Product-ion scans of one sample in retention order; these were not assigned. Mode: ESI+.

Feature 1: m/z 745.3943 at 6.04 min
158.9638 49, 745.3928 999

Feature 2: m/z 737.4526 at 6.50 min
89.0605 38, 133.0845 27, 226.9501 43, 305.2476 27, 307.2629 71, 308.2701 45, 719.4236 30, 734.4334 43, 734.7619 49, 737.4467 999

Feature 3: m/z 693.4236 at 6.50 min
80.9484 30, 158.9651 46, 177.1133 47, 178.1127 41, 226.9464 48, 307.2617 53, 646.0492 37, 675.7388 50, 690.0778 54, 690.4089 173, 690.7421 109, 691.0732 86, 691.4288 31, 693.4221 999

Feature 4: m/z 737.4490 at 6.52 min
89.0599 25, 133.0844 24, 177.1124 13, 307.2652 77, 308.2649 15, 671.4072 37, 690.4053 17, 719.4404 11, 719.7782 14, 720.0881 11, 734.0991 20, 734.4312 51, 734.7705 18, 735.4327 15, 737.4478 999

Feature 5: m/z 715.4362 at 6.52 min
80.9478 14, 89.0596 17, 90.0647 13, 95.0808 14, 131.0693 25, 133.0848 37, 263.2368 14, 307.2632 79, 308.2633 26, 525.3007 13, 646.0446 13, 675.7216 13, 690.0752 18, 690.4098 38, 690.7426 27, 712.4232 16, 713.4650 16, 715.4344 999

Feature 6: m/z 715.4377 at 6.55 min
133.0855 44, 177.1137 52, 226.9518 33, 307.2620 120, 308.2658 46, 310.8516 27, 658.8787 30, 690.0771 31, 690.4166 40, 690.7460 24, 715.4346 999

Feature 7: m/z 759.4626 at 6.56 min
133.0851 36, 140.0683 27, 307.2635 123, 308.2686 29, 693.4279 24, 693.9269 31, 759.4617 999

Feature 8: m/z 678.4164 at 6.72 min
200.9506 15, 226.9571 16, 307.2627 42, 612.3771 35, 612.8747 28, 613.3837 20, 678.4165 999

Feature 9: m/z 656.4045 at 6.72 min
307.2644 51, 343.2197 13, 590.3625 47, 590.8680 21, 599.3430 12, 653.3959 16, 656.4027 999

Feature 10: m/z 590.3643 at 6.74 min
133.0866 15, 249.1607 10, 307.2637 64, 308.2692 15, 524.3235 34, 524.8313 19, 587.8575 10, 588.3438 14, 590.3639 999

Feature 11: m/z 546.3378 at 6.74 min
128.9532 12, 307.2682 50, 308.2678 19, 344.2308 8, 371.1653 18, 489.2887 8, 546.3372 999

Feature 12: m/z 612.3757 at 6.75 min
546.3324 56, 546.8329 46, 612.3760 999

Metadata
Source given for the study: Marine Sediment
MS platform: impact
Method: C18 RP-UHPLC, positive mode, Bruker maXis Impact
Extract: 50% methanol
Material: marine reef sediment
Dataset: SEED Sediment Samples Dec 2018
